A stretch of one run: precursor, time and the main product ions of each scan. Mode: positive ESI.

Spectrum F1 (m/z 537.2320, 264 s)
173.100 / 68%, 207.073 / 69%, 265.122 / 88%, 311.187 / 78%, 422.136 / 53%,
445.141 / 78%, 469.236 / 100%, 504.230 / 59%, 509.213 / 69%, 523.006 / 64%

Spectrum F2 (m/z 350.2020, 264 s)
112.113 / 29%, 184.052 / 34%, 215.091 / 57%, 227.064 / 100%, 228.199 / 29%,
251.078 / 32%, 290.172 / 31%, 310.134 / 29%, 314.241 / 25%, 333.177 / 83%

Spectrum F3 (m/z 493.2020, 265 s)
223.147 / 51%, 281.139 / 48%, 293.156 / 73%, 336.221 / 84%, 348.223 / 94%,
348.236 / 100%, 349.238 / 67%, 389.194 / 50%, 392.214 / 68%, 435.232 / 86%

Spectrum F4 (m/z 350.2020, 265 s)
86.103 / 66%, 148.101 / 70%, 149.026 / 63%, 211.092 / 66%, 227.058 / 70%,
243.099 / 88%, 252.063 / 45%, 268.139 / 100%, 333.165 / 50%, 333.187 / 55%

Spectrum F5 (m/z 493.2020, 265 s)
217.113 / 42%, 281.141 / 37%, 293.146 / 55%, 336.233 / 80%, 348.225 / 100%,
351.161 / 27%, 361.088 / 29%, 376.193 / 56%, 412.199 / 35%, 435.229 / 42%

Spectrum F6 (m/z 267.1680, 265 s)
83.085 / 8%, 85.041 / 31%, 103.049 / 62%, 103.062 / 14%, 120.087 / 9%,
140.113 / 26%, 167.123 / 8%, 185.131 / 100%, 193.124 / 8%, 209.051 / 16%

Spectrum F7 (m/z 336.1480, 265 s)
112.108 / 30%, 117.071 / 34%, 134.041 / 43%, 145.076 / 56%, 153.024 / 31%,
178.116 / 35%, 186.065 / 34%, 209.051 / 100%, 255.138 / 73%, 319.158 / 62%

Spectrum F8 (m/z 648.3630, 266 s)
89.060 / 22%, 91.085 / 21%, 99.046 / 27%, 133.086 / 100%, 155.069 / 33%,
177.112 / 51%, 217.115 / 18%, 305.167 / 34%, 631.357 / 50%, 632.340 / 17%

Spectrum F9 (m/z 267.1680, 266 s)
85.040 / 11%, 103.051 / 57%, 124.120 / 7%, 139.006 / 9%, 140.109 / 7%,
185.130 / 100%, 186.139 / 13%, 191.035 / 7%, 209.047 / 11%, 211.058 / 16%

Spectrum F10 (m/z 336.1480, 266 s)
94.037 / 37%, 121.070 / 36%, 134.049 / 66%, 149.029 / 29%, 156.104 / 31%,
209.049 / 100%, 227.057 / 39%, 255.138 / 76%, 301.141 / 41%, 318.212 / 47%

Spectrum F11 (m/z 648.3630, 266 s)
89.061 / 60%, 131.075 / 23%, 133.084 / 100%, 133.094 / 56%, 155.072 / 55%,
173.081 / 38%, 177.116 / 59%, 631.352 / 74%, 632.370 / 27%, 648.357 / 41%

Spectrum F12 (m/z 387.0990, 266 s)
229.070 / 100%

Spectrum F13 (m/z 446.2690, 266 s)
89.063 / 85%, 103.075 / 100%, 133.088 / 54%, 147.103 / 27%, 227.060 / 15%,
231.111 / 18%, 247.177 / 14%, 267.168 / 15%, 389.176 / 14%, 446.272 / 28%

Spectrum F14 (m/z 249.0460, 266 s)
105.032 / 24%, 105.040 / 25%, 129.071 / 46%, 131.050 / 30%, 141.073 / 20%,
157.062 / 34%, 157.071 / 31%, 159.045 / 100%, 185.060 / 34%, 186.066 / 16%

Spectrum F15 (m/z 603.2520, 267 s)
325.149 / 32%, 415.162 / 100%, 415.180 / 33%, 490.299 / 26%, 529.101 / 23%,
569.306 / 15%, 585.216 / 20%, 586.214 / 20%, 586.283 / 16%, 586.314 / 14%

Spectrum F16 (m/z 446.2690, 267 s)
89.062 / 50%, 103.076 / 100%, 133.090 / 47%, 177.113 / 19%, 209.048 / 13%,
227.062 / 40%, 313.146 / 18%, 363.172 / 12%, 367.264 / 23%, 446.266 / 34%

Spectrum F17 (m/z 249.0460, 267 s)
105.032 / 38%, 105.038 / 20%, 128.066 / 19%, 129.068 / 18%, 129.075 / 12%,
131.051 / 54%, 141.074 / 12%, 157.064 / 38%, 159.046 / 100%, 185.061 / 29%

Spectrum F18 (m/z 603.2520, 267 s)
197.135 / 67%, 227.059 / 62%, 401.021 / 52%, 414.233 / 49%, 453.163 / 54%,
498.771 / 62%, 528.168 / 51%, 586.359 / 98%, 587.325 / 100%, 603.259 / 65%

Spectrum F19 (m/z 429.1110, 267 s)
157.049 / 12%, 157.057 / 6%, 179.031 / 9%, 215.053 / 100%, 215.092 / 39%,
216.063 / 6%, 237.075 / 16%, 255.078 / 6%, 255.090 / 7%, 325.093 / 21%

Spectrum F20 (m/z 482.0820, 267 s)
145.027 / 12%, 185.042 / 27%, 265.117 / 6%, 307.084 / 4%, 308.672 / 4%,
333.057 / 100%, 334.064 / 5%, 334.091 / 71%, 351.063 / 6%, 437.207 / 8%

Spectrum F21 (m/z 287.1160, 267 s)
81.038 / 9%, 107.086 / 9%, 140.080 / 10%, 141.034 / 19%, 188.114 / 9%,
209.043 / 16%, 215.128 / 100%, 216.125 / 14%, 216.137 / 10%, 270.133 / 10%

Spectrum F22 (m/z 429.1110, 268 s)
157.051 / 16%, 179.032 / 13%, 215.053 / 100%, 215.091 / 36%, 255.089 / 13%,
325.082 / 6%, 325.096 / 12%

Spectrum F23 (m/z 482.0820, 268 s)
145.029 / 7%, 171.009 / 4%, 185.043 / 30%, 333.059 / 100%, 334.056 / 9%,
334.090 / 63%, 335.094 / 7%, 351.072 / 5%, 437.200 / 9%

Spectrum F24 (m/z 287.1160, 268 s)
107.052 / 5%, 132.068 / 6%, 141.034 / 6%, 174.105 / 7%, 188.106 / 6%,
205.088 / 11%, 212.074 / 8%, 215.125 / 100%, 215.136 / 53%, 231.081 / 6%

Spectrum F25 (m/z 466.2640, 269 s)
95.052 / 71%, 112.059 / 100%, 207.065 / 66%, 219.120 / 76%, 251.091 / 64%,
262.018 / 70%, 311.079 / 66%, 354.130 / 68%, 448.238 / 66%, 449.206 / 66%

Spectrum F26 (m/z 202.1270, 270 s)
105.044 / 42%, 118.073 / 38%, 120.045 / 42%, 129.075 / 51%, 130.064 / 96%,
135.024 / 36%, 157.078 / 100%, 157.105 / 33%, 174.139 / 77%, 200.142 / 47%

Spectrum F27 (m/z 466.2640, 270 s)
143.039 / 56%, 207.065 / 42%, 265.115 / 33%, 321.189 / 44%, 338.166 / 33%,
361.194 / 33%, 403.262 / 47%, 407.257 / 100%, 409.115 / 36%, 449.301 / 43%

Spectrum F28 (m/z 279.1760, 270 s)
115.051 / 91%, 173.053 / 7%, 197.130 / 86%, 198.134 / 7%, 201.047 / 100%,
202.046 / 7%

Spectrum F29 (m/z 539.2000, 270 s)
182.090 / 34%, 223.064 / 55%, 355.169 / 100%, 381.077 / 45%, 432.201 / 38%,
432.233 / 39%, 437.095 / 44%, 458.087 / 36%, 495.202 / 47%, 522.203 / 79%

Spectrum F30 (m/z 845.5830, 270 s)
278.066 / 1%, 327.131 / 1%, 430.274 / 1%, 477.162 / 1%, 601.146 / 1%,
645.161 / 1%, 738.362 / 1%, 813.053 / 1%, 824.897 / 1%, 845.586 / 100%

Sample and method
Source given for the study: cover crops
Preparation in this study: Root exudates analyzed by UPLC coupled to Xevo G2-XS Q-TOF mass spectrometer in fast DDA mode.
Study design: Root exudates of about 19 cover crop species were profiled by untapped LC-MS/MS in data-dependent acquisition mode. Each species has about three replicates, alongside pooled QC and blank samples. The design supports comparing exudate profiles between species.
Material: root exudate
Project: CoverCrop RootExudates LCMS/MS DDA
Keywords: cover crops
